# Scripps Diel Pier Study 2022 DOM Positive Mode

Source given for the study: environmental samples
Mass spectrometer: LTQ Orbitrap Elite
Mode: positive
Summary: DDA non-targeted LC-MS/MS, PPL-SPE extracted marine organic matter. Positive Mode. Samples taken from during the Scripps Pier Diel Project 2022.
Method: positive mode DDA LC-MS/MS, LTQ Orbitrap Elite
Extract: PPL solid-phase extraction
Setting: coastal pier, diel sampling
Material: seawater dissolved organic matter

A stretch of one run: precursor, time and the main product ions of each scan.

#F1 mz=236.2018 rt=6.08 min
[
140.062 / 12
168.057 / 25
188.061 / 6
191.142 / 100
192.056 / 77
196.051 / 5
200.062 / 21
211.053 / 11
212.061 / 5
215.048 / 7
216.056 / 65
220.051 / 49
221.094 / 5
224.061 / 81
228.056 / 5
230.072 / 5
233.039 / 5
236.199 / 59
]

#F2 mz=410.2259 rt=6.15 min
[
154.086 / 2
164.106 / 1
208.133 / 1
236.164 / 1
310.174 / 1
372.251 / 1
373.255 / 1
410.226 / 100
]

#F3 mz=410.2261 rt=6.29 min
[
154.086 / 1
164.106 / 1
208.133 / 1
236.163 / 1
310.173 / 1
372.252 / 1
373.256 / 1
392.215 / 1
410.226 / 100
]

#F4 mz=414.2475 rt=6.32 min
[
112.111 / 77
121.064 / 42
123.079 / 46
135.079 / 42
159.117 / 48
205.121 / 40
223.132 / 41
301.141 / 58
306.205 / 50
319.154 / 57
333.170 / 44
351.144 / 39
351.182 / 43
354.174 / 40
368.189 / 51
379.175 / 63
396.184 / 100
396.256 / 48
]

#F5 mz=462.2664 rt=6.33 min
[
126.021 / 11
159.117 / 2
199.149 / 3
208.063 / 10
209.132 / 2
213.163 / 4
227.142 / 4
227.178 / 4
241.194 / 4
295.243 / 4
309.256 / 4
319.241 / 10
337.251 / 49
444.314 / 3
462.262 / 100
]

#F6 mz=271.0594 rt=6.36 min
[
197.131 / 1
211.074 / 1
211.111 / 1
211.147 / 1
225.091 / 1
225.127 / 1
225.162 / 1
227.049 / 1
229.120 / 1
243.114 / 1
243.138 / 1
251.048 / 2
253.096 / 1
253.122 / 1
256.123 / 1
259.053 / 1
265.065 / 1
271.058 / 100
]

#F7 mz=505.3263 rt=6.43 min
[
389.278 / 11
469.304 / 10
473.370 / 6
487.131 / 6
487.315 / 100
505.331 / 81
]

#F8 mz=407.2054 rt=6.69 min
[
107.048 / 45
121.100 / 49
149.094 / 49
154.086 / 44
161.095 / 65
201.126 / 59
213.126 / 55
239.140 / 49
241.116 / 55
273.144 / 50
281.188 / 55
287.124 / 59
297.147 / 49
347.156 / 51
347.194 / 52
365.172 / 56
375.145 / 67
389.200 / 100
]

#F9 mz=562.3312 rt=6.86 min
[
156.101 / 6
452.273 / 1
470.283 / 3
487.298 / 1
488.294 / 14
489.297 / 4
508.299 / 1
526.311 / 5
527.313 / 2
543.325 / 1
544.321 / 20
545.324 / 6
562.331 / 100
]

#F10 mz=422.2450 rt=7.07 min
[
146.092 / 5
354.245 / 5
390.218 / 100
422.250 / 19
]

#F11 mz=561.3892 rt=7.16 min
[
136.112 / 1
196.132 / 5
443.327 / 1
460.328 / 2
524.362 / 2
542.365 / 31
543.372 / 7
561.386 / 100
]

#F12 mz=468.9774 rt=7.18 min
[
169.013 / 6
174.067 / 13
175.075 / 5
176.078 / 1
186.015 / 2
300.971 / 1
324.062 / 1
326.951 / 1
342.072 / 1
468.977 / 100
]

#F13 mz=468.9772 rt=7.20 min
[
169.013 / 5
174.067 / 11
175.075 / 5
186.015 / 2
300.971 / 1
324.062 / 1
326.950 / 1
342.072 / 1
468.977 / 100
]

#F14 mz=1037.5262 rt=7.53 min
[
567.411 / 6
593.383 / 5
611.388 / 29
743.431 / 100
875.486 / 8
900.861 / 4
905.482 / 34
]

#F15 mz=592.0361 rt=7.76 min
[
96.080 / 6
240.114 / 4
258.125 / 25
260.121 / 5
354.136 / 6
372.148 / 100
374.145 / 40
454.070 / 7
574.023 / 6
592.034 / 56
]

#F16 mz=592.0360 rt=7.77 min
[
96.080 / 4
258.125 / 26
260.121 / 5
354.137 / 6
372.147 / 100
374.145 / 42
411.980 / 4
429.990 / 5
454.070 / 7
574.022 / 7
592.034 / 60
]

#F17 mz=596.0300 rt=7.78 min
[
96.080 / 8
258.125 / 20
259.129 / 7
260.122 / 19
356.134 / 6
372.148 / 23
373.151 / 25
374.145 / 100
375.148 / 35
376.143 / 36
377.146 / 4
456.068 / 7
577.027 / 4
578.019 / 8
596.030 / 63
]

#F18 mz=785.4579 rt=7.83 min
[
135.080 / 4
224.923 / 8
689.419 / 10
707.423 / 29
725.433 / 77
749.440 / 4
767.444 / 18
785.457 / 100
]

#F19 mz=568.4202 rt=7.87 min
[
63.045 / 4
99.074 / 3
170.116 / 11
246.221 / 8
280.225 / 4
326.233 / 15
328.137 / 3
330.195 / 3
345.302 / 3
404.925 / 3
462.357 / 6
464.284 / 3
464.344 / 3
480.369 / 5
532.399 / 13
550.409 / 38
551.414 / 8
568.422 / 100
]

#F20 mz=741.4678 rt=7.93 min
[
88.869 / 4
129.077 / 3
177.950 / 4
227.120 / 3
258.307 / 4
281.727 / 3
528.251 / 4
583.948 / 3
589.641 / 4
664.445 / 6
681.452 / 12
682.446 / 22
683.461 / 4
688.923 / 5
723.462 / 7
724.467 / 8
725.475 / 6
741.465 / 100
]

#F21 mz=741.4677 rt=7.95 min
[
113.023 / 1
137.096 / 1
161.095 / 1
663.436 / 3
664.448 / 2
678.215 / 1
681.444 / 18
682.448 / 7
723.457 / 3
724.457 / 1
741.466 / 100
]

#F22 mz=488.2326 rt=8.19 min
[
156.101 / 5
184.073 / 2
366.218 / 12
384.229 / 33
470.219 / 11
488.231 / 100
]

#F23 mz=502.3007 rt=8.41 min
[
95.085 / 35
104.107 / 45
107.085 / 41
109.064 / 46
112.112 / 33
159.117 / 33
166.095 / 34
184.074 / 56
194.118 / 89
207.206 / 49
266.163 / 51
286.212 / 34
309.146 / 52
321.935 / 36
440.283 / 100
456.278 / 34
458.292 / 72
460.195 / 33
]

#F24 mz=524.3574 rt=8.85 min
[
86.096 / 1
131.085 / 1
181.025 / 1
361.237 / 1
524.357 / 100
]

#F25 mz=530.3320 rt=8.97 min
[
132.066 / 7
432.346 / 100
]

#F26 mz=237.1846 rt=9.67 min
[
237.070 / 11
237.130 / 2
237.184 / 100
237.219 / 1
237.227 / 1
]

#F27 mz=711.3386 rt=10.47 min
[
79.036 / 5
79.041 / 1
638.308 / 1
711.336 / 100
]

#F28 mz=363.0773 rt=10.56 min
[
348.054 / 1
363.077 / 100
]

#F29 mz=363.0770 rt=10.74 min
[
348.052 / 1
363.076 / 100
]

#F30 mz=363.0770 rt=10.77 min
[
348.053 / 1
363.076 / 100
]

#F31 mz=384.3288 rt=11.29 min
[
63.895 / 4
90.054 / 100
184.220 / 4
202.180 / 40
256.964 / 5
331.792 / 5
384.328 / 87
]

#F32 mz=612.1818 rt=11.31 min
[
91.057 / 43
114.073 / 15
167.055 / 32
239.094 / 63
240.095 / 19
241.091 / 28
285.008 / 17
299.061 / 43
300.061 / 18
301.059 / 36
303.019 / 13
355.069 / 60
356.069 / 39
357.067 / 100
373.079 / 16
374.080 / 10
375.077 / 28
420.992 / 21
]

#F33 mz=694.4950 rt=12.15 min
[
55.029 / 4
439.205 / 6
495.264 / 85
551.327 / 100
607.387 / 42
663.453 / 4
676.614 / 5
]

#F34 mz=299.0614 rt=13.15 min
[
62.012 / 4
79.032 / 4
109.012 / 5
139.073 / 4
162.997 / 8
172.979 / 5
281.152 / 4
282.278 / 100
]

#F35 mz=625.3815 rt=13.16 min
[
57.028 / 5
401.130 / 7
457.193 / 37
513.255 / 100
569.317 / 10
]

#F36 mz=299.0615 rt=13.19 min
[
67.983 / 4
70.047 / 5
132.042 / 5
162.996 / 5
231.852 / 5
237.137 / 6
282.278 / 100
]

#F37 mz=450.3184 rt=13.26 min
[
50.035 / 4
358.307 / 23
360.323 / 97
404.314 / 8
450.317 / 100
]

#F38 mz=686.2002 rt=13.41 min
[
91.057 / 38
114.073 / 14
167.055 / 40
225.042 / 24
239.094 / 48
240.094 / 17
241.090 / 16
285.008 / 9
299.061 / 26
301.058 / 18
355.068 / 22
356.069 / 18
357.066 / 34
359.026 / 98
360.027 / 45
361.024 / 100
420.989 / 11
431.086 / 12
]

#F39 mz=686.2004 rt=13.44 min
[
91.057 / 43
114.073 / 15
167.055 / 34
225.042 / 26
239.094 / 48
240.095 / 15
241.091 / 18
299.061 / 21
300.061 / 10
301.059 / 16
355.068 / 24
356.069 / 14
357.067 / 32
359.027 / 88
360.027 / 51
361.025 / 100
420.991 / 11
431.086 / 13
]

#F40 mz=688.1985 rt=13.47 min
[
91.057 / 40
114.073 / 12
167.055 / 31
169.051 / 14
225.042 / 17
227.040 / 14
239.094 / 28
240.095 / 16
241.090 / 30
301.059 / 19
357.066 / 32
358.067 / 13
359.029 / 29
360.027 / 36
361.025 / 100
362.026 / 45
363.023 / 41
431.084 / 12
]

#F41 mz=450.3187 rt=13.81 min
[
358.306 / 27
360.323 / 100
404.311 / 12
428.666 / 5
450.317 / 68
]

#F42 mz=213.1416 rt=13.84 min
[
57.967 / 1
119.033 / 1
128.081 / 1
129.047 / 9
131.027 / 2
145.042 / 23
147.022 / 3
179.099 / 5
195.130 / 23
197.110 / 10
213.141 / 100
]

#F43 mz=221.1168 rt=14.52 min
[
133.101 / 6
147.080 / 7
151.075 / 6
161.059 / 10
161.095 / 18
161.132 / 5
163.075 / 7
165.054 / 8
165.091 / 5
175.075 / 10
175.111 / 16
179.070 / 7
179.107 / 13
193.085 / 11
193.120 / 9
203.069 / 10
203.105 / 18
221.114 / 100
]

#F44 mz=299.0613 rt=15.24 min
[
58.979 / 50
67.942 / 43
69.981 / 40
70.924 / 42
92.927 / 44
103.025 / 50
104.918 / 49
196.946 / 48
225.090 / 73
225.127 / 100
253.122 / 92
257.154 / 76
271.098 / 69
271.134 / 94
271.168 / 68
281.120 / 80
281.153 / 82
299.060 / 68
]

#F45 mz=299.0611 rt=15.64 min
[
80.901 / 34
124.120 / 34
171.080 / 50
211.111 / 93
225.093 / 54
225.128 / 37
233.141 / 35
239.106 / 80
239.142 / 58
243.140 / 34
253.122 / 100
253.158 / 94
255.136 / 36
257.116 / 71
271.093 / 40
271.132 / 33
281.116 / 53
281.153 / 75
]

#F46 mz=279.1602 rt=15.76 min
[
78.953 / 22
149.022 / 56
163.075 / 28
167.033 / 51
173.095 / 42
191.069 / 31
191.106 / 37
204.043 / 39
205.085 / 30
205.121 / 40
215.106 / 37
219.100 / 59
233.080 / 44
233.115 / 100
243.101 / 31
261.110 / 88
261.146 / 37
279.159 / 87
]
